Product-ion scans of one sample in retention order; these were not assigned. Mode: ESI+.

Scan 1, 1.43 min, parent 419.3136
    (127.069 59)
    (149.074 19)
    (166.958 5)
    (265.329 10)
    (275.222 100)
    (293.212 49)
    (376.922 4)
    (383.010 5)
    (384.020 4)
    (401.158 24)
    (402.059 10)

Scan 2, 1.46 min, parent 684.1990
    (149.044 33)
    (167.055 6)
    (207.032 6)
    (221.083 34)
    (223.062 5)
    (225.042 27)
    (239.093 20)
    (266.995 5)
    (281.050 12)
    (285.008 23)
    (299.061 15)
    (341.016 65)
    (355.068 62)
    (359.026 100)
    (400.981 16)
    (418.993 8)
    (429.087 35)
    (475.006 5)

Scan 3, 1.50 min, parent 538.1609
    (281.045 7)
    (282.046 5)
    (283.039 13)
    (505.123 31)
    (520.449 11)
    (521.169 100)

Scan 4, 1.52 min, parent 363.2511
    (148.930 27)
    (247.112 100)
    (265.195 21)
    (287.182 4)
    (300.032 5)
    (321.893 4)
    (345.057 38)
    (346.146 12)

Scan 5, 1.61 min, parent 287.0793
    (177.019 100)
    (227.082 8)
    (242.198 9)
    (269.244 18)
    (270.277 12)

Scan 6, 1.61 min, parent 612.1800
    (149.044 23)
    (221.083 31)
    (222.084 7)
    (223.079 13)
    (239.092 14)
    (281.049 18)
    (283.046 13)
    (285.008 21)
    (286.009 9)
    (287.005 24)
    (299.059 17)
    (300.062 8)
    (301.057 16)
    (355.067 63)
    (356.068 41)
    (357.066 100)
    (402.980 9)
    (420.988 7)

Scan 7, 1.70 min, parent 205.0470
    (109.131 15)
    (139.154 10)
    (149.136 8)
    (158.111 7)
    (163.987 100)
    (169.081 5)
    (169.981 7)
    (174.990 6)
    (187.210 35)
    (188.056 14)

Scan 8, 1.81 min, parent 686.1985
    (341.082 10)
    (342.064 5)
    (343.018 6)
    (355.146 12)
    (356.172 11)
    (357.130 18)
    (429.131 48)
    (430.149 38)
    (431.122 100)
    (447.248 5)

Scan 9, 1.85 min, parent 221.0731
    (123.105 7)
    (151.152 6)
    (160.104 7)
    (161.086 42)
    (162.017 5)
    (163.076 9)
    (165.100 14)
    (175.192 7)
    (179.042 100)
    (179.963 14)
    (182.886 5)
    (193.187 13)
    (203.119 36)
    (204.242 11)

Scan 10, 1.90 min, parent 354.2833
    (103.052 100)
    (175.057 90)
    (267.110 6)
    (309.172 11)
    (312.811 4)
    (336.317 16)
    (337.202 56)

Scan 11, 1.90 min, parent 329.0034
    (98.984 100)
    (174.991 23)
    (176.988 11)
    (195.035 4)
    (268.262 6)

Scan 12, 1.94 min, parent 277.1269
    (148.976 6)
    (203.022 100)
    (231.077 12)
    (235.967 5)
    (249.069 9)
    (259.183 37)
    (260.118 8)

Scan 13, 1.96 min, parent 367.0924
    (233.258 4)
    (308.997 100)
    (340.056 55)
    (349.324 22)
    (350.126 5)

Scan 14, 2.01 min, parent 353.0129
    (100.121 10)
    (123.068 21)
    (137.079 13)
    (151.137 13)
    (155.107 10)
    (165.112 8)
    (225.171 16)
    (235.084 9)
    (282.064 11)
    (288.951 32)
    (290.036 23)
    (293.129 17)
    (294.079 12)
    (308.130 26)
    (317.219 20)
    (334.216 15)
    (335.252 100)
    (336.194 17)

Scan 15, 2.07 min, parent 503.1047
    (221.049 31)
    (269.920 8)
    (281.071 100)
    (298.981 15)
    (340.213 8)
    (341.071 9)
    (356.216 12)
    (415.078 61)
    (422.660 10)
    (440.532 9)
    (443.476 19)
    (456.724 11)
    (457.659 28)
    (458.305 14)
    (464.382 13)
    (468.265 10)
    (484.927 56)
    (486.140 30)

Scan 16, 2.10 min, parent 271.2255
    (109.094 6)
    (137.998 4)
    (139.067 15)
    (174.949 5)
    (183.198 46)
    (186.204 4)
    (189.177 9)
    (196.996 4)
    (212.045 17)
    (215.122 5)
    (225.276 11)
    (226.946 10)
    (235.207 30)
    (239.214 9)
    (253.264 100)
    (254.305 56)

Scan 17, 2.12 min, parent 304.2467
    (113.057 20)
    (141.126 6)
    (153.101 5)
    (183.024 5)
    (199.108 9)
    (233.162 4)
    (241.075 27)
    (245.204 6)
    (246.886 6)
    (259.202 18)
    (261.154 11)
    (268.049 8)
    (269.188 15)
    (286.090 37)
    (287.042 100)

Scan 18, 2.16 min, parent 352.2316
    (97.085 11)
    (101.074 23)
    (113.082 12)
    (123.120 8)
    (255.208 23)
    (271.235 8)
    (275.227 9)
    (277.008 9)
    (278.259 17)
    (289.164 100)
    (293.062 12)
    (294.702 7)
    (307.077 40)
    (308.939 7)
    (311.091 11)
    (324.187 9)
    (334.280 99)
    (335.326 45)

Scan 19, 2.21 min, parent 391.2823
    (113.088 40)
    (148.986 100)
    (166.991 22)
    (261.058 20)
    (279.175 89)

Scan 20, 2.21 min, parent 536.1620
    (147.065 6)
    (149.044 58)
    (167.055 12)
    (221.083 11)
    (223.062 11)
    (225.041 4)
    (239.094 6)
    (281.050 79)
    (299.060 100)
    (326.964 6)
    (341.016 11)
    (344.975 23)
    (359.026 17)
    (415.034 46)

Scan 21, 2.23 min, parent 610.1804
    (149.044 16)
    (221.083 29)
    (239.093 12)
    (266.997 6)
    (281.049 14)
    (285.008 29)
    (299.060 17)
    (344.975 6)
    (355.068 100)
    (400.982 12)
    (415.034 9)
    (418.992 7)

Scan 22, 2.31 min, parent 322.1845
    (137.041 5)
    (147.056 7)
    (190.172 4)
    (203.039 7)
    (255.939 5)
    (262.148 9)
    (277.115 100)
    (277.914 12)
    (304.308 17)
    (305.277 22)

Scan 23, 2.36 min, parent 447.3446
    (99.073 17)
    (141.054 59)
    (148.986 5)
    (289.071 100)
    (307.155 31)
    (343.393 6)
    (384.204 6)
    (402.370 4)
    (429.161 19)
    (430.358 6)
    (431.116 81)
    (431.938 4)

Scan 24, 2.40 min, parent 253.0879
    (85.100 5)
    (109.048 9)
    (121.140 7)
    (133.075 8)
    (137.169 5)
    (141.045 10)
    (147.173 4)
    (151.176 10)
    (175.138 11)
    (179.149 6)
    (183.179 6)
    (193.187 10)
    (195.079 32)
    (207.066 17)
    (211.122 30)
    (217.153 33)
    (225.210 17)
    (235.170 100)

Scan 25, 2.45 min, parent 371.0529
    (129.027 31)
    (146.922 26)
    (195.030 12)
    (241.091 32)
    (259.129 100)
    (295.016 7)
    (311.051 7)
    (326.163 5)
    (328.992 40)
    (353.262 15)
    (354.354 6)
    (355.152 29)

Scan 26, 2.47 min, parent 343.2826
    (100.972 8)
    (119.013 30)
    (151.081 10)
    (203.068 9)
    (231.103 100)
    (240.223 56)
    (240.913 13)
    (243.149 43)
    (279.930 10)
    (285.098 10)
    (298.062 75)
    (299.168 37)
    (300.021 17)
    (300.838 10)
    (311.206 10)
    (313.053 7)
    (325.267 85)
    (326.147 17)

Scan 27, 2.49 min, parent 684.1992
    (149.044 30)
    (167.054 9)
    (221.083 31)
    (223.062 5)
    (225.042 26)
    (239.093 16)
    (266.997 5)
    (281.049 14)
    (285.008 20)
    (299.060 13)
    (341.016 63)
    (355.068 57)
    (359.027 100)
    (400.983 7)
    (418.991 6)
    (429.087 30)

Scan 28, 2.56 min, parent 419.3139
    (127.043 55)
    (148.996 19)
    (265.304 5)
    (273.752 4)
    (275.102 100)
    (275.748 5)
    (293.148 54)
    (356.384 7)
    (374.379 6)
    (376.835 4)
    (401.363 12)

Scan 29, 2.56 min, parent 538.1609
    (149.044 89)
    (151.041 23)
    (167.054 15)
    (221.084 12)
    (223.063 10)
    (281.050 71)
    (282.050 34)
    (283.047 77)
    (299.060 81)
    (300.061 37)
    (301.057 100)
    (344.974 14)
    (346.973 38)
    (359.028 11)
    (361.023 19)
    (415.033 13)
    (416.035 13)
    (417.033 82)

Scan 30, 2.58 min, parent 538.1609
    (281.038 11)
    (282.999 13)
    (505.143 35)
    (520.146 5)
    (521.167 100)

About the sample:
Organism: Mus musculus
Instrument: LTQ Orbitrap Velos Pro
Preparation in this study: Lung homogenized in ammonium bicarbonate; MPLEx chloroform/methanol extraction, lipid (organic) phase analysed by LC-MS/MS on LTQ Orbitrap Velos Pro, positive mode.
Method: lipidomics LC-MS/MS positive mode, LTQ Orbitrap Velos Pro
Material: lung
Time: 4 days
Project: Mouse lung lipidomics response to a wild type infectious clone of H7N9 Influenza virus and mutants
